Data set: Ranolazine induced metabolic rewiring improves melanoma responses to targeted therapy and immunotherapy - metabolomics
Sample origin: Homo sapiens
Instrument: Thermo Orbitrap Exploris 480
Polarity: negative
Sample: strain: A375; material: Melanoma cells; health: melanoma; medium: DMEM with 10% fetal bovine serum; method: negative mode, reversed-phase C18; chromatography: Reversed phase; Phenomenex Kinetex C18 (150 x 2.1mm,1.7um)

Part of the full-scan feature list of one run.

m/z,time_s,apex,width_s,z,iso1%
261.098,225,5.6e4,5,-,-
241.108,225,5.5e4,5,-,-
303.109,225,5.4e4,3,-,-
86.025,225,5.0e4,3,-,-
889.582,226,7.0e5,2,1,55
403.307,226,5.7e5,3,1,25
468.136,226,5.7e5,2,1,17
173.046,226,5.7e5,4,1,9
95.952,226,4.3e5,2,-,-
887.566,226,3.7e5,3,1,52
861.550,226,3.3e5,3,1,57
159.066,226,3.0e5,3,-,-
229.916,226,2.1e5,2,-,-
168.034,226,2.1e5,3,-,-
187.061,226,1.9e5,4,-,-
78.986,226,1.6e5,1,-,-
201.077,226,1.5e5,4,-,-
645.450,226,1.4e5,2,-,-
102.020,226,1.2e5,3,-,-
699.497,226,1.1e5,2,1,48
152.986,226,1.1e5,4,-,-
229.072,226,1.0e5,3,-,-
931.553,226,9.3e4,2,-,-
229.108,226,9.2e4,4,-,-
136.863,226,8.6e4,5,-,-
227.093,226,8.6e4,3,-,-
484.131,226,8.3e4,2,-,-
671.466,226,8.3e4,3,-,-
143.035,226,8.1e4,5,-,-
243.087,226,7.9e4,5,-,-
192.051,226,7.5e4,1,-,-
155.991,226,7.1e4,2,-,-
255.087,226,6.7e4,3,-,-
367.215,226,5.9e4,4,-,-
145.026,226,5.9e4,2,-,-
275.114,226,5.3e4,4,-,-
136.991,226,5.2e4,5,-,-
128.035,226,5.6e5,1,-,-
103.004,226,3.5e5,3,-,-
673.482,226,3.3e5,2,1,42
138.971,226,2.9e5,2,-,-
231.087,226,2.5e5,3,-,-
131.035,226,2.4e5,3,-,-
96.064,226,2.0e5,2,-,-
203.056,226,1.4e5,3,-,-
116.035,226,1.4e5,2,-,-
746.498,226,1.1e5,3,-,-
232.925,226,1.1e5,3,-,-
257.103,226,1.1e5,3,-,-
189.040,226,1.0e5,5,-,-
85.030,226,1.0e5,3,-,-
273.134,226,9.8e4,4,-,-
132.030,226,9.3e4,2,-,-
170.007,226,9.3e4,2,-,-
754.946,226,9.2e4,3,2,104
202.047,226,9.1e4,2,-,-
215.056,226,8.6e4,3,-,-
875.566,226,8.3e4,2,-,-
170.046,226,8.1e4,2,-,-
185.082,226,8.1e4,8,-,-
231.124,226,7.9e4,3,-,-
189.077,226,7.8e4,3,-,-
426.125,226,7.0e4,1,-,-
299.044,226,7.0e4,4,-,-
245.067,226,6.8e4,2,-,-
185.046,226,6.7e4,3,-,-
915.596,226,6.7e4,3,-,-
460.077,226,6.6e4,3,-,-
647.466,226,6.6e4,2,-,-
307.194,226,6.5e4,2,-,-
247.082,226,6.3e4,4,-,-
317.124,226,6.2e4,3,-,-
606.135,226,6.1e4,3,-,-
84.502,226,6.0e4,2,-,-
306.083,226,5.6e4,2,-,-
583.378,226,5.6e4,2,-,-
331.140,226,5.5e4,5,-,-
247.119,226,5.4e4,3,-,-
911.565,226,5.3e4,3,-,-
213.017,226,5.0e4,3,-,-
810.530,226,6.2e5,3,1,57
375.082,226,6.1e5,1,2,34
305.197,226,5.2e5,8,-,-
885.550,226,4.0e5,4,1,60
448.112,226,3.4e5,2,-,-
161.046,226,3.3e5,11,-,-
470.152,226,2.9e5,2,1,19
215.093,226,2.9e5,4,-,-
758.498,226,2.3e5,3,1,44
227.398,226,2.1e5,3,2,45
390.295,226,1.9e5,9,-,-
761.954,226,1.7e5,2,2,97
732.482,226,1.7e5,2,1,54
671.216,226,1.5e5,2,-,-
421.309,226,1.4e5,3,-,-
617.482,226,1.3e5,5,-,-
772.514,226,1.3e5,2,-,-
598.138,226,1.2e5,1,-,-
449.295,226,1.1e5,5,-,-
832.513,226,1.0e5,2,1,73
93.001,226,1.0e5,5,-,-
456.109,226,1.0e5,1,-,-
817.273,226,9.9e4,1,-,-
366.222,226,9.8e4,8,-,-
159.030,226,9.8e4,5,-,-
215.051,226,9.6e4,4,-,-
161.936,226,9.3e4,1,-,-
130.957,226,8.8e4,13,-,-
883.535,226,8.7e4,2,-,-
720.916,226,8.5e4,2,2,68
201.040,226,8.5e4,3,-,-
946.572,226,8.3e4,3,-,-
849.550,226,8.2e4,3,-,-
525.108,226,8.0e4,2,-,-
217.108,226,7.9e4,3,-,-
774.530,226,7.7e4,3,-,-
199.098,226,7.6e4,4,-,-
736.493,226,7.3e4,4,-,-
99.009,226,7.2e4,4,-,-
210.008,226,6.9e4,3,-,-
127.077,226,6.8e4,3,-,-
315.145,226,6.7e4,4,-,-
289.129,226,6.5e4,4,-,-
199.061,226,6.3e4,5,-,-
859.532,226,6.2e4,3,-,-
158.082,226,6.1e4,6,-,-
594.511,226,6.1e4,3,-,-
257.139,226,5.9e4,9,-,-
831.676,226,5.7e4,3,-,-
921.525,226,5.4e4,4,-,-
138.020,226,5.0e4,4,-,-
687.579,227,3.2e5,3,-,-
431.338,227,2.4e5,2,-,-
642.373,227,2.2e5,3,-,-
808.512,227,1.7e5,3,1,59
784.514,227,1.5e5,2,1,48
179.056,227,1.2e5,5,-,-
203.093,227,1.2e5,2,-,-
259.119,227,1.1e5,3,-,-
377.085,227,1.0e5,1,-,-
341.109,227,9.1e4,2,-,-
240.077,227,8.8e4,4,-,-
243.124,227,8.7e4,7,-,-
806.498,227,8.4e4,3,-,-
134.047,227,8.4e4,4,-,-
189.059,227,8.3e4,4,-,-
345.156,227,6.7e4,4,-,-
822.529,227,6.4e4,1,-,-
607.422,227,6.2e4,3,-,-
452.278,227,5.4e4,2,-,-
102.957,227,2.5e5,4,-,-
75.009,227,2.3e5,4,-,-
445.354,227,2.0e5,3,1,35
478.294,227,1.2e5,3,-,-
500.279,227,6.5e4,1,-,-
194.906,227,6.8e5,1,-,-
208.935,227,1.8e5,1,-,-
173.082,227,1.8e5,3,-,-
195.906,227,9.6e4,1,-,-
480.652,227,8.8e4,1,-,-
856.511,227,8.4e4,3,-,-
492.346,227,5.2e4,4,-,-
132.868,227,3.2e5,4,-,-
172.958,227,2.2e5,22,-,-
134.865,227,1.8e5,4,-,-
187.098,227,1.7e5,5,-,-
782.496,227,9.8e4,3,-,-
201.113,227,8.4e4,7,-,-
858.527,227,7.3e4,4,-,-
670.656,227,6.1e4,1,-,-
180.924,228,5.7e5,1,-,-
182.922,228,3.0e5,1,-,-
482.255,228,2.5e5,2,2,56
184.919,228,1.1e5,2,-,-
134.866,228,8.4e4,6,-,-
470.254,228,8.3e4,2,2,46
398.951,228,7.5e4,1,-,-
457.247,228,6.6e4,3,-,-
252.947,228,5.5e4,1,-,-
334.950,228,5.4e4,1,-,-
209.004,228,5.3e5,1,-,-
373.010,228,5.1e5,1,-,-
358.995,228,4.3e5,1,-,-
276.992,228,4.2e5,1,-,-
387.026,228,3.7e5,1,-,-
129.976,228,3.3e5,1,-,-
344.979,228,3.1e5,1,-,-
262.976,228,2.5e5,1,-,-
440.998,228,2.3e5,1,-,-
426.982,228,2.3e5,1,-,-
100.934,228,2.2e5,3,-,-
194.989,228,1.8e5,1,-,-
508.985,228,1.7e5,1,-,-
125.900,228,1.3e5,4,-,-
412.967,228,1.2e5,1,-,-
330.964,228,1.2e5,1,-,-
125.899,228,1.0e5,6,-,-
144.923,228,9.1e4,4,-,-
248.960,228,8.2e4,1,-,-
171.028,228,6.5e4,1,-,-
